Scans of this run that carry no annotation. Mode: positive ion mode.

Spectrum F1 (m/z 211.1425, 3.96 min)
strong (>30%): 211.1402
medium (5-30%): 99.0572 175.0903 183.1375 194.0800 195.1270

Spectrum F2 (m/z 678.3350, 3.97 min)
strong (>30%): 183.1493 211.1463 258.0603 325.1391 326.2054 353.1325 678.3334
medium (5-30%): 240.0470 326.1410 563.2709

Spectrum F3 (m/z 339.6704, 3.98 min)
strong (>30%): 116.0697 240.0526 257.0734 258.0602 325.1389
medium (5-30%): 171.1445 214.0761 230.0724 293.1322 303.2394

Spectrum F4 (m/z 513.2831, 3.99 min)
strong (>30%): 116.0684 245.1127
medium (5-30%): 171.1492 215.1410 229.1485 230.1539 244.1356 246.1306 283.1084 511.2593

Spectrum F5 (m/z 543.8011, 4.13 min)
strong (>30%): 116.0698 229.1555
medium (5-30%): 217.1174 233.1400 244.1261 245.1403 255.1136 326.2117 358.1916 375.1496

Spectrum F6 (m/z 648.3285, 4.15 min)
strong (>30%): 229.1564 244.1241 295.1167 437.1842 438.1738 551.2587
medium (5-30%): 205.1240 296.1220 455.2589 505.2401

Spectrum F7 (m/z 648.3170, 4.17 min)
strong (>30%): 244.1316 648.3094
medium (5-30%): 229.1522 230.1147 251.1427 295.1196 296.1116 337.2258 348.1959 551.2510

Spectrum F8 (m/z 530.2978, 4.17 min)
strong (>30%): 229.1571 530.3019
medium (5-30%): 116.0708 155.0863 213.1516 230.1582 244.1256 251.1572 284.1412 284.1777

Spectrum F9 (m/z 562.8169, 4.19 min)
strong (>30%): 171.1482 199.1456 227.1021 229.1528 278.1704 326.1785 344.1824 345.1830 355.1658 405.2226

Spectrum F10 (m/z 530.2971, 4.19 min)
strong (>30%): 229.1537 530.2935
medium (5-30%): 116.0703 215.1395 231.1464 235.0965 255.1137 413.2400 456.2753 484.2437

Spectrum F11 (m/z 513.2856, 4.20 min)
strong (>30%): 199.1490 229.1556 245.1103
medium (5-30%): 93.0700 121.0872 158.0067 199.0766 255.1096 373.1845 444.2205

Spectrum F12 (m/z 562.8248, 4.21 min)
strong (>30%): 118.0876 171.1501 199.1395 227.0991 229.1263 229.1556 230.1078 344.1796
medium (5-30%): 183.1081 245.1171

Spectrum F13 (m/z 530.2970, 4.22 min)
strong (>30%): 229.1568 344.1893 530.2911
medium (5-30%): 116.0737 244.1375 255.1099 263.1297 299.1335 315.1792 420.2182

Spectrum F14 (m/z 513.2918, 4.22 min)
strong (>30%): 171.1483 215.1353 245.1110
medium (5-30%): 169.0697 199.1461 229.1568 256.1260 270.1556 342.1857 343.1868

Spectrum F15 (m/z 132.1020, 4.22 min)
strong (>30%): 132.1055
medium (5-30%): 86.1014
weak (<5%): 86.2109

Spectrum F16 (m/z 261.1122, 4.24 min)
strong (>30%): 107.0334 110.0733 119.0460 208.0972 220.1139

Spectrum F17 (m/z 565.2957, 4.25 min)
strong (>30%): 221.0935 230.1126
medium (5-30%): 171.1486 193.0986 199.1392 222.0911 226.1190 229.1531 231.1136 344.1878

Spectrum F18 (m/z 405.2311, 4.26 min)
strong (>30%): 227.1085 229.1434 244.1336 269.2590 293.1803
medium (5-30%): 165.0720 198.0480 206.0985 324.2307 402.1899

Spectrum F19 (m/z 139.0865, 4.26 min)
strong (>30%): 139.0888
medium (5-30%): 109.0749 120.0458 121.0731

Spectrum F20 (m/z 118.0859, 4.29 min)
strong (>30%): 118.0867
medium (5-30%): 107.5300

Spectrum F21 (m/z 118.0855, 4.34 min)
strong (>30%): 118.0863
medium (5-30%): 99.9396

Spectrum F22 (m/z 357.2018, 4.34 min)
strong (>30%): 183.1745 229.1525 247.1133 275.0952
medium (5-30%): 106.0405 129.0629 130.0531 176.1429 211.1666 229.0353

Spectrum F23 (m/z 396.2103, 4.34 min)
strong (>30%): 229.1543
medium (5-30%): 166.0692 183.1508 211.1405 240.0542 258.0618 301.1369 325.1364 353.1449 394.1724

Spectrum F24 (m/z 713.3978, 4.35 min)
strong (>30%): 229.1555
medium (5-30%): 245.1141 247.1195 275.1066 342.2242 344.1296 344.1754 439.2915 711.3948 713.4004

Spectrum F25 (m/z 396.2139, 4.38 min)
strong (>30%): 229.1447 353.1352
medium (5-30%): 116.0697 120.0653 162.1381 185.0740 189.1109 206.1259 258.0557 325.1367

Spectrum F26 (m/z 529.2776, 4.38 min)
strong (>30%): 229.1531
medium (5-30%): 87.0967 109.0390 132.0990 226.1348 266.1367 274.1180 274.1554 278.0563 343.1827

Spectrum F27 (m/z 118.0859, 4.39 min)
strong (>30%): 118.0860
medium (5-30%): 118.1213

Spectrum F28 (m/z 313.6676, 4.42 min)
strong (>30%): 116.0685 273.1333 301.1217
medium (5-30%): 117.0809 188.0433 205.0673 206.0557 211.1426 259.1203 274.1298

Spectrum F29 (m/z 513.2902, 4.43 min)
strong (>30%): 229.1573 245.1138
medium (5-30%): 116.0717 167.0536 171.1571 199.1413 228.1021 231.1579 285.1600 356.1967

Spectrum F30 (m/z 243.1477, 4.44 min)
strong (>30%): 243.1498
medium (5-30%): 86.0912 111.0805 158.9920 214.1093
weak (<5%): 159.0897 189.1763 197.1338 213.0969 215.1097

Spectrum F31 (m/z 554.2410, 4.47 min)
strong (>30%): 264.1124 292.1052
medium (5-30%): 116.0711 185.0727 195.0593 229.1544 265.1116 292.0611 293.1156 326.2072

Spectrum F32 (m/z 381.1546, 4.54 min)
strong (>30%): 381.1577
medium (5-30%): 118.0834 206.0600 211.1534 229.1548 251.1327 273.1266 274.1288 295.1284 301.1451

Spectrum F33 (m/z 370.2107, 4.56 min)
strong (>30%): 229.1519 273.1321 301.1342
medium (5-30%): 160.0484 169.9847 178.0587 188.0457 206.0525 231.1509 274.1384

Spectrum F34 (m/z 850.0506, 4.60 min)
strong (>30%): 808.0145 850.0483
medium (5-30%): 209.0933 227.9289 230.1099 245.1054 330.1514 360.1872 376.1969 420.1795

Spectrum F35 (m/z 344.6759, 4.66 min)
strong (>30%): 116.0703 240.0810 335.1519
medium (5-30%): 116.0478 118.0833 163.0534 183.1247 184.1293 228.0957 279.0807

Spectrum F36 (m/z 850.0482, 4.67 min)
strong (>30%): 808.0043
medium (5-30%): 168.0979 338.9769 367.1807 398.0954 553.3533 675.9583 675.9983 830.9044 850.0604

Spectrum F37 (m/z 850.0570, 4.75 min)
strong (>30%): 807.9980 850.0510
medium (5-30%): 211.1951 230.1662 236.0829 424.6906 472.2476 493.7023 675.9777 696.0035

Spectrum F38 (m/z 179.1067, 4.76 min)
strong (>30%): 136.9267 155.9194

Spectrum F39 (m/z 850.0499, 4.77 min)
strong (>30%): 675.9797 808.0110 850.0435
medium (5-30%): 181.0858 225.1382 252.8492 270.1321 319.9106 348.7716 388.1383

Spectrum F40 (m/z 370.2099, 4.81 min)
strong (>30%): 229.1548 273.1343 301.1308
medium (5-30%): 86.0995 132.0970 183.1491 188.0444 206.0608 230.1568 302.1193

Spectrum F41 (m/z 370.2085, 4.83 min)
strong (>30%): 229.1501
medium (5-30%): 132.0944 183.1404 211.1444 230.1585 273.1342 301.0918 301.1286 305.0356 307.0271

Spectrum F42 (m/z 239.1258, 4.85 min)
strong (>30%): 138.1410 169.0454 179.0381 193.0018 213.1175 220.9409

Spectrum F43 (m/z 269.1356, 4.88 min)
strong (>30%): 269.1346
medium (5-30%): 194.1162 211.1494 233.0825 250.1961 251.2034 259.0716 265.0882

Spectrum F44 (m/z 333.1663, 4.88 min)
strong (>30%): 155.0486 174.1246 218.8624 220.1351 229.1461 237.2358 267.0705 277.1080 324.2343 331.2184

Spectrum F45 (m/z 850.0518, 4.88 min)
strong (>30%): 675.9871 807.9597 808.0129 809.0021 850.0559
medium (5-30%): 220.9683 235.1492 415.2334 620.3126 847.3925

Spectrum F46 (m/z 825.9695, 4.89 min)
strong (>30%): 229.1555 825.9752
medium (5-30%): 164.9310 229.1312 333.1536 358.1629 360.1939 462.1684 552.2864 581.9365

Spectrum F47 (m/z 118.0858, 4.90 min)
strong (>30%): 118.0862
weak (<5%): 107.6704

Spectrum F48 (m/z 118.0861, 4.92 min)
strong (>30%): 118.0837
medium (5-30%): 80.9406

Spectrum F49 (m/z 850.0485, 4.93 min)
strong (>30%): 808.0057 808.9665 850.0391
medium (5-30%): 83.0105 175.1276 193.0991 342.1823 675.9934 697.0811 809.0533

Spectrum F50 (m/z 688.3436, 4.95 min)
strong (>30%): 183.1510 211.1427 268.0710 326.2074 335.1492 363.1451 573.2855
medium (5-30%): 250.0622 460.1987 688.3439

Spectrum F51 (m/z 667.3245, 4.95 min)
strong (>30%): 264.1127 292.1069
medium (5-30%): 265.1180 293.1105
weak (<5%): 292.0563 293.0630

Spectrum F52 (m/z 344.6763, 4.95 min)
strong (>30%): 116.0689 268.0688 335.1526
medium (5-30%): 86.0929 117.0656 125.0719 132.1014 250.0588 269.0814 336.1476

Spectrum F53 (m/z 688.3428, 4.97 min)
strong (>30%): 211.1432 268.0692 326.2099 335.1476 363.1474 460.2009 573.2787 688.3421
medium (5-30%): 183.1492 327.2091

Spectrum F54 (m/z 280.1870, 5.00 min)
strong (>30%): 120.0773 142.9501 172.9492 205.0848 223.0870 233.1026 237.1187
medium (5-30%): 147.1189 177.1185

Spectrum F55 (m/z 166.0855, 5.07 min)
strong (>30%): 108.0581 123.0906 140.9975 161.9967

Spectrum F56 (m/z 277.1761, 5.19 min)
strong (>30%): 277.1765
medium (5-30%): 84.0389 156.1483 215.8210 222.1209 230.0496 237.1213 267.0370 271.1006
weak (<5%): 269.7876

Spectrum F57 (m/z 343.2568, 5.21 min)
strong (>30%): 130.0497 343.2519
medium (5-30%): 124.1215 129.0315 129.0652 147.0756 188.9702 195.1071 263.0594 326.2415

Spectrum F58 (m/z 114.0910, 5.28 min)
strong (>30%): 113.9629 114.0909

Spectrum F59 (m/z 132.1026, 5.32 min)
strong (>30%): 86.0949 132.1044
medium (5-30%): 86.0727 97.9925

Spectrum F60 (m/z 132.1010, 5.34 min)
strong (>30%): 86.0970 132.1047
medium (5-30%): 115.0694 121.9683
weak (<5%): 105.9403

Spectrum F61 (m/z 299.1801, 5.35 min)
strong (>30%): 299.1844
medium (5-30%): 95.0830 217.9345 221.2357 222.8504 239.2301 253.1865 256.9406 258.2372 297.2360

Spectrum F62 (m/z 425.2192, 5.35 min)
strong (>30%): 215.1372 280.1430 281.1439 294.1198 425.2243
medium (5-30%): 167.0639 175.1340 266.1326 308.1270 308.1495

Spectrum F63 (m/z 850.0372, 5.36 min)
strong (>30%): 807.9956
medium (5-30%): 363.1648 374.7785 495.2134 551.2219 583.9761 731.9152 807.6712 809.0013 810.0053

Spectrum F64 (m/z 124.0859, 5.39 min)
strong (>30%): 105.0107 124.0880

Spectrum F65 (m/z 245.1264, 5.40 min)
strong (>30%): 117.0668 121.0894 124.0854 173.1031 217.0977

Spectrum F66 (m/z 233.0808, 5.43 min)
strong (>30%): 233.0785
medium (5-30%): 101.8826 123.1192 149.0947 217.0820 223.0366

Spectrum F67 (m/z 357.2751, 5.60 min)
strong (>30%): 84.0392 129.0606 129.0701 130.0490 147.0579 147.0761 148.0780 333.3144 339.2655 340.2572

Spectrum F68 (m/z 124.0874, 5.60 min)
strong (>30%): 124.0879
medium (5-30%): 102.8803

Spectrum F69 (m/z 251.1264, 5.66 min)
strong (>30%): 251.1254
medium (5-30%): 113.1337 163.0298 195.1006 225.0046 229.0368

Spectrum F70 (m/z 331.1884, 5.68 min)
strong (>30%): 331.1886
medium (5-30%): 175.1140 217.0811 219.1050 233.1215 255.2318 273.1696 276.1620 302.8771 329.1637

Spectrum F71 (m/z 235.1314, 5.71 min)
strong (>30%): 161.1001 235.1288
medium (5-30%): 96.0338 176.0305 203.1173 212.8955 233.1586

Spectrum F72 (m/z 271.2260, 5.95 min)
strong (>30%): 142.1249 165.1684 172.0478 175.1348 211.1298 211.9270 225.1699 225.2242 241.1898 253.1933

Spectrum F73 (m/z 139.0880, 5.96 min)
strong (>30%): 81.9612

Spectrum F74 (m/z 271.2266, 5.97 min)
strong (>30%): 271.2302
medium (5-30%): 95.0849 111.1182 137.1336 139.1113 179.1187 217.1631 231.0650 235.2000 242.2478

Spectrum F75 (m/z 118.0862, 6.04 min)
strong (>30%): 118.0868
medium (5-30%): 117.0778

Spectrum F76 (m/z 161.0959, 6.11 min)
strong (>30%): 161.0959
medium (5-30%): 105.0675

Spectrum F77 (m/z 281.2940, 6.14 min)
strong (>30%): 281.2928
medium (5-30%): 82.0249 118.0757 123.0816 125.0958 157.1764 186.9186 205.0985 238.2317 265.2544

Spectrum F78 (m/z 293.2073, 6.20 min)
strong (>30%): 293.2065
medium (5-30%): 221.1238 233.1273 277.2381 291.2415

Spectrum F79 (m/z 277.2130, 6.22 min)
strong (>30%): 277.2116
medium (5-30%): 99.9871 249.1625
weak (<5%): 167.8919 235.0568

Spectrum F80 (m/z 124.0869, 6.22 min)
strong (>30%): 124.0886
medium (5-30%): 97.0742

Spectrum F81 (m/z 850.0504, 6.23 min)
strong (>30%): 340.9069 808.0112 808.9814 850.0510
medium (5-30%): 231.9111 248.8052 318.9204 359.1456 540.8118 545.2226

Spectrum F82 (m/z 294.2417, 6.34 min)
strong (>30%): 294.2423
medium (5-30%): 124.0414 164.9282 222.0908 276.2296

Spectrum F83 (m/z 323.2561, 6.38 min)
strong (>30%): 323.2531
medium (5-30%): 187.0970 207.0029 261.1746 265.2240 265.2490 279.8925 300.1275 305.2463

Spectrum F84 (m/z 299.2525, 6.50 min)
strong (>30%): 97.1022 133.0966 163.1384 165.1309 239.2260 253.2665 257.2341 258.2536 281.2609 283.2074

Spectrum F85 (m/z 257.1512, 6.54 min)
strong (>30%): 257.1517
medium (5-30%): 85.0968 107.0492 124.0664 140.9007 159.1198 197.1113 215.1987

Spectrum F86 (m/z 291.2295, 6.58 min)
strong (>30%): 291.2319
medium (5-30%): 173.1383 242.2491

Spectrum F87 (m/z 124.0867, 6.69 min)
strong (>30%): 124.0878
medium (5-30%): 105.0361

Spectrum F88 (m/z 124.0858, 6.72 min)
strong (>30%): 124.0870
medium (5-30%): 84.9293

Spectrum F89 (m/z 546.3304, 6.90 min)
strong (>30%): 319.1069 375.1688 431.2409 487.3028
medium (5-30%): 263.0471 320.1158 376.1334 376.1760 488.2660 488.3005

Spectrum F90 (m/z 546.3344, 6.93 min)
strong (>30%): 263.0435 319.1114 375.1768 431.2320 487.3021
medium (5-30%): 142.9428 319.0789 376.1610 488.2780 488.3101

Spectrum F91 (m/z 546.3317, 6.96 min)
strong (>30%): 263.0504 319.1125 487.2937
medium (5-30%): 103.1242 375.1479 375.1773 431.2253 488.2829 488.3192 489.2847

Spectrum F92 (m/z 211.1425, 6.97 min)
strong (>30%): 211.1405
medium (5-30%): 97.0966 114.0898 135.0865 157.0995 166.1195 183.1496 193.0912

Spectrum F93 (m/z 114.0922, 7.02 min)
strong (>30%): 114.0925
medium (5-30%): 113.9440 113.9673 114.1535

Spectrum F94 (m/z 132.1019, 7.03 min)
strong (>30%): 86.0966 121.9622
medium (5-30%): 86.3902
weak (<5%): 86.4942

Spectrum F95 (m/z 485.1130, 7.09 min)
strong (>30%): 485.1196
medium (5-30%): 126.0914 329.2470 352.3261 375.0677 375.1832 434.3427 451.2744 483.2231 483.2844

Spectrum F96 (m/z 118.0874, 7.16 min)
strong (>30%): 118.0880
weak (<5%): 76.9368

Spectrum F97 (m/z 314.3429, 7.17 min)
strong (>30%): 314.3453
medium (5-30%): 95.0685 97.0631 113.0751 196.8482 219.1997 220.0448 255.1770 298.2772 310.2350

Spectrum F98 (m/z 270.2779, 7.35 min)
strong (>30%): 270.2784
medium (5-30%): 269.2289 270.1535 270.1924 270.2333 270.3132
weak (<5%): 270.7404

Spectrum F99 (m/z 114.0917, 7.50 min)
strong (>30%): 92.0596 114.0918

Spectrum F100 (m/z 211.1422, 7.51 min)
strong (>30%): 211.1410
medium (5-30%): 106.0396 154.0686 164.0967 194.0814

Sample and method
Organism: Staphylococcus epidermidis
Acquired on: maXis
Medium: Tryptic Soy Broth
Setting: healthy human skin isolate
Extract: methanol
Material: bacterial culture supernatant extract
Study: Staphylococcus healthy skin isolates
